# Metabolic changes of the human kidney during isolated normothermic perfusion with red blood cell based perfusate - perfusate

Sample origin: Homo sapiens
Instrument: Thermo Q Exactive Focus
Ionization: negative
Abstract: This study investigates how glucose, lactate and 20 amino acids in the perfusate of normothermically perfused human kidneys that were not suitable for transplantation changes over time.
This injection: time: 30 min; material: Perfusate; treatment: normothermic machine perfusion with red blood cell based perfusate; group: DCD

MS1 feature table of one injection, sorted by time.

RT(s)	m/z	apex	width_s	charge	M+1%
484	249.024	4.1e4	11	-	-
485	125.900	6.5e4	10	-	-
485	270.064	3.9e4	31	-	-
485	335.049	2.7e5	9	-	-
485	349.100	2.3e5	12	1	16
485	118.927	3.6e4	36	-	-
485	189.003	3.3e4	13	-	-
485	347.083	3.2e4	11	-	-
486	361.135	1.9e5	32	-	-
486	147.066	1.3e5	22	-	-
486	266.946	7.0e4	12	-	-
486	539.164	4.4e4	13	-	-
486	123.048	1.4e5	55	-	-
486	120.035	1.4e5	220	-	-
486	229.144	6.4e4	10	-	-
486	119.000	3.7e4	3	-	-
486	324.072	3.7e4	7	-	-
486	251.999	3.5e4	14	-	-
486	124.066	6.4e4	52	-	-
486	117.056	4.2e4	46	-	-
487	206.072	5.3e4	29	-	-
487	218.103	2.0e5	13	-	-
487	123.902	1.8e5	62	-	-
487	75.009	1.3e5	24	-	-
487	238.080	1.1e5	19	-	-
487	181.137	9.8e4	2	-	-
487	164.064	4.5e4	19	-	-
487	281.099	3.9e4	8	-	-
487	168.018	8.1e4	12	-	-
487	125.900	5.9e4	6	-	-
487	454.106	4.0e4	8	-	-
488	149.097	4.1e4	19	-	-
489	182.032	2.4e5	15	-	-
489	181.138	9.1e4	2	-	-
489	125.900	6.8e4	6	-	-
489	257.087	4.2e4	16	-	-
489	127.897	3.6e4	18	-	-
489	400.182	3.5e4	10	-	-
489	305.997	3.4e4	34	-	-
489	245.114	3.5e4	31	-	-
490	367.155	7.5e4	24	-	-
490	147.946	4.5e4	27	-	-
490	71.014	1.4e5	2	-	-
491	432.136	5.7e4	33	-	-
492	263.075	2.4e5	33	-	-
492	203.053	2.3e5	38	-	-
492	323.096	1.5e5	31	-	-
492	299.007	1.2e5	33	1	15
492	152.996	5.8e4	13	-	-
492	243.046	3.2e4	32	-	-
492	71.014	1.5e5	2	-	-
492	119.070	3.7e4	5	-	-
493	285.057	3.4e4	13	-	-
493	284.049	1.8e5	64	-	-
493	171.041	1.2e5	7	-	-
493	385.132	4.3e4	17	-	-
493	353.119	3.4e4	6	-	-
494	239.030	5.1e4	34	-	-
494	246.071	1.6e5	33	-	-
494	137.035	8.5e4	186	-	-
495	207.068	1.9e5	35	-	-
495	278.093	2.0e5	34	-	-
495	186.045	7.5e4	2	-	-
495	116.035	6.1e4	16	-	-
495	125.900	5.2e4	3	-	-
495	326.109	3.5e4	9	-	-
495	229.119	1.8e5	12	-	-
496	147.049	5.9e4	10	-	-
496	249.062	4.0e4	10	-	-
496	181.004	9.7e4	3	-	-
497	399.127	6.8e4	23	-	-
497	150.017	3.2e4	8	-	-
497	328.124	2.5e5	9	1	15
497	314.118	1.2e5	7	-	-
497	209.064	4.3e4	21	-	-
497	292.115	3.7e4	12	-	-
497	71.014	1.2e5	1	-	-
498	213.012	5.4e4	7	-	-
498	125.900	4.9e4	5	-	-
498	309.101	4.9e4	8	-	-
498	315.142	3.9e4	7	-	-
499	332.096	5.8e4	6	-	-
499	129.032	4.8e4	6	-	-
499	185.994	3.9e4	6	-	-
499	450.147	3.9e4	15	-	-
499	210.038	1.5e5	7	-	-
499	71.014	1.1e5	4	-	-
499	279.060	4.7e4	5	-	-
500	227.960	2.4e5	7	-	-
500	415.121	1.1e5	7	-	-
500	228.081	4.8e4	17	-	-
500	280.092	6.1e4	34	-	-
500	184.079	4.1e4	19	-	-
500	560.205	4.1e4	11	-	-
501	468.158	7.2e4	29	-	-
501	375.059	5.7e4	38	-	-
501	346.150	1.0e5	29	-	-
501	181.006	9.9e4	4	-	-
501	373.141	2.5e5	25	-	-
501	312.166	9.5e4	28	-	-
501	281.997	5.4e4	30	-	-
501	476.143	3.5e4	22	-	-
503	561.201	7.3e4	23	-	-
504	127.076	7.9e4	13	-	-
504	181.008	7.0e4	3	-	-
504	267.060	6.7e4	8	-	-
504	181.139	6.9e4	9	-	-
505	215.129	5.9e4	10	-	-
505	508.167	7.4e4	6	-	-
505	165.075	1.6e5	19	-	-
506	141.067	1.8e5	21	-	-
506	368.139	8.1e4	8	-	-
506	147.045	3.2e4	21	-	-
507	472.143	3.7e4	10	-	-
507	365.120	8.3e4	21	-	-
507	119.069	3.8e4	5	-	-
509	144.066	4.3e4	19	-	-
509	180.957	4.0e4	63	-	-
509	181.008	5.0e4	4	-	-
509	475.110	3.6e4	26	-	-
510	71.014	5.7e4	2	-	-
510	125.900	5.4e4	18	-	-
510	348.041	4.9e4	22	-	-
511	138.860	5.0e4	119	-	-
512	191.031	4.1e4	8	-	-
512	71.014	5.0e4	9	-	-
512	119.070	3.1e4	4	-	-
513	286.049	3.3e4	3	-	-
514	223.061	4.0e4	11	-	-
514	173.045	5.1e4	11	-	-
515	212.090	6.5e4	11	-	-
516	226.075	4.3e4	20	-	-
517	305.100	5.1e4	12	-	-
517	119.070	3.3e4	6	-	-
519	278.093	1.6e5	2	-	-
519	187.042	1.5e5	2	-	-
519	417.173	3.2e4	14	-	-
519	187.072	2.1e5	23	1	7
519	250.068	3.5e4	23	-	-
520	140.986	8.1e4	24	-	-
520	125.900	4.9e4	4	-	-
521	119.000	3.3e4	7	-	-
521	284.982	9.4e4	9	-	-
521	287.082	7.1e4	23	-	-
521	270.034	4.5e4	9	-	-
521	389.084	5.3e4	8	-	-
521	248.052	3.2e4	8	-	-
522	171.077	5.3e4	28	-	-
522	187.060	3.7e4	22	-	-
522	287.080	7.9e4	2	-	-
523	119.069	3.7e4	15	-	-
524	173.057	3.3e4	27	-	-
525	125.900	4.4e4	7	-	-
525	327.065	3.8e4	22	-	-
526	140.986	8.4e4	8	-	-
527	287.081	8.0e4	6	-	-
528	529.193	4.9e4	10	1	29
530	264.093	1.3e5	7	-	-
531	125.900	3.8e4	9	-	-
533	146.046	2.9e5	12	1	6
533	201.113	9.0e4	21	-	-
534	125.900	3.9e4	9	-	-
537	119.000	3.7e4	15	-	-
537	254.982	5.7e4	12	-	-
537	191.031	4.0e4	11	-	-
538	310.114	1.7e5	11	-	-
538	227.961	6.8e4	13	-	-
538	308.099	5.5e4	12	-	-
538	177.096	3.6e4	18	-	-
538	96.986	6.2e4	16	-	-
539	129.039	1.3e5	13	-	-
539	140.986	9.3e4	17	-	-
543	306.131	4.8e4	33	-	-
544	214.022	4.9e4	56	-	-
544	123.027	3.9e4	65	-	-
545	119.070	3.7e4	11	-	-
545	125.900	3.4e4	6	-	-
546	339.093	1.9e5	24	-	-
546	431.141	7.1e4	19	-	-
546	434.115	6.7e4	14	-	-
547	154.966	1.9e5	14	-	-
548	243.135	7.8e4	43	-	-
550	119.000	3.9e4	6	-	-
551	96.986	5.6e4	46	-	-
551	140.986	9.3e4	7	-	-
552	399.114	9.2e4	25	-	-
552	119.069	4.0e4	12	-	-
552	190.859	4.2e4	15	-	-
554	140.986	9.6e4	4	-	-
554	292.115	1.2e5	31	-	-
555	402.089	2.0e5	22	1	15
555	326.088	1.1e5	13	1	16
555	209.041	4.2e4	30	-	-
555	114.020	3.9e4	103	-	-
555	375.070	5.9e4	22	-	-
556	141.067	5.3e4	14	-	-
556	464.108	3.6e4	11	-	-
557	306.086	7.7e4	20	-	-
558	140.986	9.7e4	20	-	-
558	119.001	3.5e4	10	-	-
562	119.070	4.0e4	8	-	-
562	176.984	7.6e4	96	-	-
563	270.034	5.3e4	15	-	-
566	328.125	3.4e4	45	-	-
567	198.075	4.9e4	19	-	-
568	262.070	5.7e4	16	-	-
569	218.103	3.2e4	40	-	-
570	467.153	4.0e4	15	-	-
572	119.070	4.2e4	14	-	-
572	271.004	4.3e4	9	-	-
573	332.084	2.1e5	85	-	-
573	126.003	1.1e5	14	-	-
573	125.011	5.1e4	13	-	-
573	411.093	8.1e4	14	1	17
574	229.119	2.6e5	43	-	-
574	206.010	4.9e4	13	-	-
575	91.004	4.7e4	55	-	-
576	98.967	6.5e4	133	-	-
577	187.097	2.9e5	11	-	-
577	129.019	6.1e4	60	-	-
577	115.059	3.9e4	15	-	-
579	119.070	4.0e4	5	-	-
580	157.976	4.0e4	104	-	-
580	196.059	4.3e4	12	-	-
583	129.019	7.0e4	7	-	-
583	158.989	3.6e4	65	-	-
585	171.077	3.4e4	14	-	-
585	140.986	7.6e4	19	-	-
587	180.078	3.3e4	68	-	-
588	119.069	4.3e4	6	-	-
588	213.013	4.2e4	26	-	-
588	346.993	2.1e5	14	-	-
589	135.030	2.3e5	9	-	-
590	119.000	4.7e4	13	-	-
590	173.957	3.8e4	52	-	-
590	160.061	7.7e4	91	-	-
590	332.047	3.7e4	33	-	-
590	232.979	6.9e4	88	-	-
590	220.971	5.8e4	87	-	-
591	231.023	2.8e5	26	-	-
591	223.020	1.5e5	32	-	-
591	224.096	6.1e4	122	-	-
591	143.021	1.2e5	84	-	-
591	141.061	3.4e4	3	-	-
592	119.070	4.4e4	3	-	-
592	154.947	4.5e4	55	-	-
593	450.085	5.2e4	49	-	-
593	119.000	4.7e4	17	-	-
596	143.991	4.3e4	31	-	-
596	428.103	1.4e5	94	1	17
596	101.981	4.3e4	30	-	-
597	144.975	3.5e4	34	-	-
597	220.007	3.4e4	18	-	-
597	189.997	4.5e4	14	-	-
598	153.992	4.4e4	261	-	-
598	120.012	4.1e4	26	-	-
599	149.045	1.5e5	19	-	-
600	181.009	8.5e4	74	-	-
600	96.986	4.8e4	32	-	-
600	141.062	3.5e4	24	-	-
600	187.072	1.4e5	33	-	-
600	217.003	2.0e5	55	-	-
600	116.035	6.7e4	73	-	-
601	159.077	4.7e4	4	-	-
602	235.974	2.6e5	76	-	-
603	159.078	7.3e4	2	-	-
604	119.071	4.1e4	5	-	-
605	222.135	1.4e5	13	1	11
605	140.986	5.4e4	3	-	-
607	368.082	1.7e5	110	-	-
607	145.098	1.3e5	149	-	-
607	140.986	4.9e4	2	-	-
608	241.082	3.2e4	21	-	-
608	119.001	4.2e4	4	-	-
609	217.030	9.7e4	21	-	-
609	201.025	7.0e4	58	-	-
609	144.030	5.4e4	56	-	-
609	225.062	3.7e4	24	-	-
609	278.981	4.8e4	14	-	-
610	236.971	1.6e5	67	-	-
610	140.986	4.8e4	44	-	-
610	122.033	3.2e4	3	-	-
611	240.081	1.0e5	19	-	-
612	123.989	6.4e4	135	-	-
612	326.109	3.5e4	22	-	-
612	119.000	4.7e4	10	-	-
612	158.046	1.4e5	46	-	-
613	119.070	4.7e4	10	-	-
613	171.066	1.8e5	30	-	-
615	105.019	2.9e5	3	-	-
617	151.040	3.8e4	254	-	-
619	105.019	2.9e5	37	-	-
619	154.966	2.3e5	13	-	-
619	264.088	8.9e4	13	1	18
622	201.113	3.9e4	25	-	-
623	130.051	6.7e4	17	-	-
623	119.069	4.7e4	4	-	-
624	125.900	3.4e4	5	-	-
624	184.028	4.6e4	12	-	-
624	298.114	3.6e4	16	-	-
625	89.044	8.3e4	13	-	-
625	187.966	7.2e4	13	-	-
625	170.043	1.1e5	13	-	-
625	364.019	4.8e4	9	-	-
625	122.033	4.5e4	17	-	-
625	91.050	4.7e4	13	-	-
625	96.986	4.3e4	7	-	-
626	115.921	2.7e5	13	-	-
626	158.046	1.3e5	7	-	-
626	304.079	7.4e4	118	-	-
626	143.915	6.3e4	44	-	-
626	375.126	6.1e4	12	-	-
626	132.923	5.5e4	13	-	-
626	116.921	3.1e4	12	-	-
626	392.042	3.4e4	20	-	-
627	370.061	8.8e4	61	-	-
627	203.028	1.1e5	14	-	-
627	308.098	6.1e4	19	-	-
627	123.027	5.5e4	85	-	-
627	119.000	4.9e4	14	-	-
627	200.054	4.6e4	14	-	-
628	160.081	3.8e4	16	-	-
628	119.070	4.6e4	5	-	-
629	304.052	5.0e4	13	-	-
629	555.154	8.1e4	44	-	-
630	308.060	6.1e4	64	-	-
630	119.054	4.8e4	13	-	-
631	142.996	6.3e4	72	-	-
631	96.986	4.3e4	6	-	-
632	186.077	9.3e4	73	-	-
632	292.016	3.5e4	13	-	-
633	151.026	2.0e5	125	-	-
633	173.093	3.6e4	34	-	-
634	215.040	5.3e4	11	-	-
634	272.063	5.1e4	53	-	-
634	125.900	3.3e4	5	-	-
635	208.935	3.5e4	41	-	-
635	119.000	4.7e4	8	-	-
635	212.066	5.1e4	6	-	-
635	122.033	4.9e4	5	-	-
636	417.148	7.3e4	10	-	-
636	152.044	5.1e4	10	-	-
636	615.175	3.9e4	46	-	-
637	122.033	4.3e4	5	-	-
638	195.906	1.8e5	46	-	-
638	217.108	8.2e4	24	-	-
638	100.986	4.8e4	39	-	-
638	98.972	6.7e4	29	-	-
638	182.068	3.3e4	46	-	-
638	125.900	3.2e4	7	-	-
640	119.069	4.5e4	8	-	-
640	157.050	1.4e5	66	-	-
640	192.911	5.9e4	46	-	-
640	152.986	4.6e4	13	-	-
640	196.903	4.5e4	46	-	-
641	116.047	3.7e4	11	-	-
641	99.006	2.7e5	66	-	-
641	96.986	4.4e4	16	-	-
641	122.033	4.1e4	2	-	-
641	143.035	7.5e4	24	-	-
642	157.014	3.4e4	16	-	-
642	230.039	6.4e4	8	-	-
643	331.063	4.7e4	7	-	-
643	416.145	3.9e4	12	-	-
643	125.900	3.6e4	5	-	-
643	166.023	2.7e5	39	-	-
643	237.949	5.3e4	19	-	-
643	319.027	4.0e4	6	-	-
643	250.105	3.2e4	7	-	-
644	203.056	1.3e5	12	-	-
644	173.045	7.4e4	21	-	-
644	201.077	3.8e4	23	-	-
644	217.072	3.7e4	16	-	-
644	248.989	3.3e4	35	-	-
644	231.087	3.3e4	20	-	-
644	235.954	1.7e5	27	-	-
644	404.105	9.2e4	15	-	-
644	189.077	8.5e4	8	-	-
644	191.056	7.5e4	33	-	-
644	233.103	4.5e4	12	-	-
644	208.057	3.5e4	5	-	-
644	249.987	3.4e4	32	-	-
644	101.024	2.6e5	21	-	-
644	292.115	5.4e4	6	-	-
645	284.920	7.3e4	13	-	-
645	142.979	6.0e4	33	-	-
645	203.092	4.7e4	10	-	-
645	167.044	4.3e4	10	-	-
645	219.087	4.3e4	9	-	-
645	189.040	8.1e4	13	-	-
645	187.025	6.8e4	25	-	-
645	161.914	5.5e4	7	-	-
645	215.092	3.3e4	30	-	-
645	200.997	3.2e4	5	-	-
646	205.072	8.7e4	15	-	-
646	159.030	5.9e4	17	-	-
646	263.114	5.9e4	13	-	-
646	355.089	5.5e4	16	-	-
646	299.025	5.1e4	5	-	-
646	288.083	3.7e4	27	-	-
